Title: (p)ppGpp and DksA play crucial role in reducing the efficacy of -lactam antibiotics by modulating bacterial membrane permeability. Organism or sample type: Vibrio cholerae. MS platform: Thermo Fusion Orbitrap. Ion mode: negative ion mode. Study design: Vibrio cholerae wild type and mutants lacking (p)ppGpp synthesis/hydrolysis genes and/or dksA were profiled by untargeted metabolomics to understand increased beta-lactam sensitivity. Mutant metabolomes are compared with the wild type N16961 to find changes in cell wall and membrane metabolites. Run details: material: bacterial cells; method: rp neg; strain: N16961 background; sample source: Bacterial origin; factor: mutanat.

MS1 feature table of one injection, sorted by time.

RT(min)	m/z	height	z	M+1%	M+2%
2.18	253.9102	9.9e3	-	-	-
2.18	236.9783	9.2e3	-	-	-
2.18	268.9032	9.0e3	-	-	-
2.18	284.9318	8.8e3	-	-	-
2.18	379.9118	8.5e3	-	-	-
2.18	291.9665	8.5e3	-	-	-
2.18	226.8240	5.2e3	-	-	-
2.18	373.2096	5.1e3	-	-	-
2.18	197.8522	4.9e3	-	-	-
2.18	195.8552	4.0e3	-	-	-
2.18	336.9468	3.7e3	-	-	-
2.18	308.9569	2.9e3	-	-	-
2.21	329.9293	2.6e4	-	-	-
2.21	233.9469	2.5e4	-	-	-
2.21	200.9718	2.4e4	-	-	-
2.21	251.9130	2.3e4	-	-	-
2.21	274.9764	1.9e4	-	-	-
2.21	176.9749	1.4e4	-	-	-
2.21	282.8412	1.4e4	-	-	-
2.21	268.9594	1.2e4	-	-	-
2.21	196.9599	1.2e4	-	-	-
2.21	325.0891	1.2e4	-	-	-
2.21	378.8696	1.2e4	-	-	-
2.21	204.0336	1.1e4	-	-	-
2.21	199.9419	8.9e3	-	-	-
2.21	184.9942	8.9e3	-	-	-
2.21	136.8629	8.4e3	-	-	-
2.21	286.9322	7.8e3	-	-	-
2.21	265.9189	6.8e3	-	-	-
2.21	139.0011	6.7e3	-	-	-
2.21	151.0260	5.9e3	-	-	-
2.21	267.8984	5.2e3	-	-	-
2.21	446.8573	4.8e3	-	-	-
2.21	262.0934	4.2e3	-	-	-
2.21	298.0702	4.1e3	-	-	-
2.21	193.8155	4.0e3	-	-	-
2.21	264.9474	3.4e3	-	-	-
2.21	161.8756	3.1e3	-	-	-
2.24	162.8390	3.6e4	-	-	-
2.24	315.8335	1.7e4	-	-	-
2.24	144.0301	1.6e4	-	-	-
2.24	91.0140	1.4e4	-	-	-
2.24	397.9167	9.7e3	-	-	-
2.24	284.8383	9.7e3	-	-	-
2.24	155.8655	4.1e3	-	-	-
2.26	147.0298	1.7e4	-	-	-
2.26	308.0988	1.6e4	-	-	-
2.26	389.0792	1.2e4	-	-	-
2.26	170.8331	9.0e3	-	-	-
2.26	346.0561	8.9e3	-	-	-
2.26	173.1182	4.2e3	-	-	-
2.29	163.9413	2.2e4	-	-	-
2.29	224.9214	2.1e4	-	-	-
2.29	90.9931	1.7e4	-	-	-
2.29	198.9364	1.4e4	-	-	-
2.29	187.8735	1.3e4	-	-	-
2.29	119.9074	9.5e3	-	-	-
2.29	224.9088	8.7e3	-	-	-
2.29	148.9701	8.5e3	-	-	-
2.29	443.8656	8.2e3	-	-	-
2.29	100.0038	7.6e3	-	-	-
2.29	269.8451	6.5e3	-	-	-
2.29	289.8857	6.5e3	-	-	-
2.29	488.8289	5.9e3	-	-	-
2.29	218.8759	5.3e3	-	-	-
2.29	199.8869	4.4e3	-	-	-
2.29	118.9324	3.7e3	-	-	-
2.29	209.0043	3.3e3	-	-	-
2.29	182.9547	3.3e3	-	-	-
2.29	327.8774	3.2e3	-	-	-
2.29	155.0348	2.9e3	-	-	-
2.29	212.9292	2.8e3	-	-	-
2.32	119.9468	3.6e4	-	-	-
2.32	236.9296	2.8e4	-	-	-
2.32	342.0961	1.9e4	-	-	-
2.32	375.8781	1.5e4	-	-	-
2.32	189.8706	1.0e4	-	-	-
2.32	136.8629	7.9e3	-	-	-
2.32	388.8914	6.9e3	-	-	-
2.32	91.2345	6.4e3	-	-	-
2.32	492.8057	5.7e3	-	-	-
2.32	324.8810	5.6e3	-	-	-
2.32	295.9055	5.3e3	-	-	-
2.32	173.0068	5.2e3	-	-	-
2.32	168.8361	5.1e3	-	-	-
2.32	250.9211	4.8e3	-	-	-
2.32	117.9357	4.7e3	-	-	-
2.32	370.8864	4.5e3	-	-	-
2.32	426.0224	4.1e3	-	-	-
2.32	157.8628	4.0e3	-	-	-
2.32	343.8674	3.4e3	-	-	-
2.32	320.8866	2.9e3	-	-	-
2.35	115.0147	5.2e3	-	-	-
2.35	172.8301	5.1e3	-	-	-
2.35	213.8732	5.0e3	-	-	-
2.35	342.8251	3.2e3	-	-	-
2.38	316.0416	1.6e4	-	-	-
2.38	324.9891	1.6e4	-	-	-
2.38	238.0252	9.2e3	-	-	-
2.38	218.0670	8.9e3	-	-	-
2.38	327.9975	5.5e3	-	-	-
2.38	340.9928	3.1e3	-	-	-
2.38	188.9420	3.0e3	-	-	-
2.41	369.9243	3.5e4	-	-	-
2.41	370.9948	9.0e3	-	-	-
2.41	392.9767	7.1e3	-	-	-
2.41	265.0443	5.4e3	-	-	-
2.41	310.0246	4.0e3	-	-	-
2.41	264.0281	3.4e3	-	-	-
2.44	377.9561	3.8e4	-	-	-
2.44	455.9723	3.5e4	1	17	-
2.44	342.9873	2.4e4	-	-	-
2.44	437.9674	2.1e4	-	-	-
2.44	328.0401	1.9e4	-	-	-
2.44	404.9750	1.9e4	-	-	-
2.44	333.0319	1.7e4	-	-	-
2.44	91.0142	1.2e4	-	-	-
2.44	379.9531	1.2e4	-	-	-
2.44	477.9542	1.1e4	-	-	-
2.44	344.9875	1.0e4	-	-	-
2.44	523.0533	9.2e3	-	-	-
2.44	410.9746	9.0e3	-	-	-
2.44	424.1365	7.4e3	-	-	-
2.44	427.9385	6.4e3	-	-	-
2.44	373.0203	5.9e3	-	-	-
2.44	427.0189	5.5e3	-	-	-
2.44	303.0182	5.3e3	-	-	-
2.44	401.0193	4.9e3	-	-	-
2.44	384.0291	4.9e3	-	-	-
2.44	385.9985	4.4e3	-	-	-
2.44	68.9955	4.2e3	-	-	-
2.44	141.0555	3.4e3	-	-	-
2.44	576.0201	3.2e3	-	-	-
2.47	341.0393	3.4e4	1	16	-
2.47	360.9983	3.1e4	-	-	-
2.47	341.0299	2.8e4	-	-	-
2.47	110.0246	2.4e4	-	-	-
2.47	290.0651	1.9e4	-	-	-
2.47	327.0238	1.7e4	-	-	-
2.47	487.1320	1.5e4	1	26	-
2.47	333.0941	1.4e4	-	-	-
2.47	331.0366	1.4e4	-	-	-
2.47	321.0155	1.1e4	-	-	-
2.47	357.0428	1.0e4	-	-	-
2.47	395.0113	8.8e3	-	-	-
2.47	390.9931	7.7e3	-	-	-
2.47	140.0352	7.2e3	-	-	-
2.47	280.0361	6.4e3	-	-	-
2.47	412.9751	4.9e3	-	-	-
2.47	577.1015	4.8e3	-	-	-
2.47	447.0248	4.1e3	-	-	-
2.47	505.9555	4.1e3	-	-	-
2.47	215.0197	3.9e3	-	-	-
2.47	346.9830	3.6e3	-	-	-
2.47	257.9189	3.0e3	-	-	-
2.50	359.0315	3.7e4	1	16	-
2.50	244.0595	3.2e4	-	-	-
2.50	200.0565	3.0e4	-	-	-
2.50	275.0101	2.8e4	-	-	-
2.50	319.0784	2.6e4	-	-	-
2.50	540.0435	2.1e4	-	-	-
2.50	473.0742	2.0e4	-	-	-
2.50	383.9905	1.6e4	-	-	-
2.50	396.0275	1.4e4	-	-	-
2.50	385.9895	1.1e4	-	-	-
2.50	541.0619	1.1e4	-	-	-
2.50	276.0177	1.0e4	-	-	-
2.50	152.0352	1.0e4	-	-	-
2.50	608.0310	9.8e3	-	-	-
2.50	347.0266	8.5e3	-	-	-
2.50	243.1087	7.5e3	-	-	-
2.50	394.9460	7.3e3	-	-	-
2.50	244.1303	6.6e3	-	-	-
2.50	153.0304	5.6e3	-	-	-
2.50	243.0978	5.0e3	-	-	-
2.50	289.1279	4.8e3	-	-	-
2.50	451.9780	3.9e3	-	-	-
2.50	331.0786	3.8e3	-	-	-
2.50	292.0001	3.4e3	-	-	-
2.53	301.0210	2.0e4	-	-	-
2.53	307.0554	1.9e4	-	-	-
2.53	369.0085	1.6e4	-	-	-
2.53	533.1740	1.1e4	-	-	-
2.53	472.9626	1.0e4	-	-	-
2.53	409.0139	9.5e3	-	-	-
2.53	445.9434	9.4e3	-	-	-
2.53	184.9159	8.3e3	-	-	-
2.53	243.0145	7.4e3	-	-	-
2.53	371.9214	6.3e3	-	-	-
2.53	289.0060	5.2e3	-	-	-
2.53	242.0575	4.3e3	-	-	-
2.53	378.9595	4.3e3	-	-	-
2.53	392.9885	3.8e3	-	-	-
2.53	365.9318	3.4e3	-	-	-
2.53	676.0182	3.3e3	-	-	-
2.56	403.9040	2.9e4	-	-	-
2.56	405.9011	2.8e4	-	-	-
2.56	91.0142	1.5e4	-	-	-
2.56	407.8979	1.0e4	-	-	-
2.56	171.0298	9.0e3	-	-	-
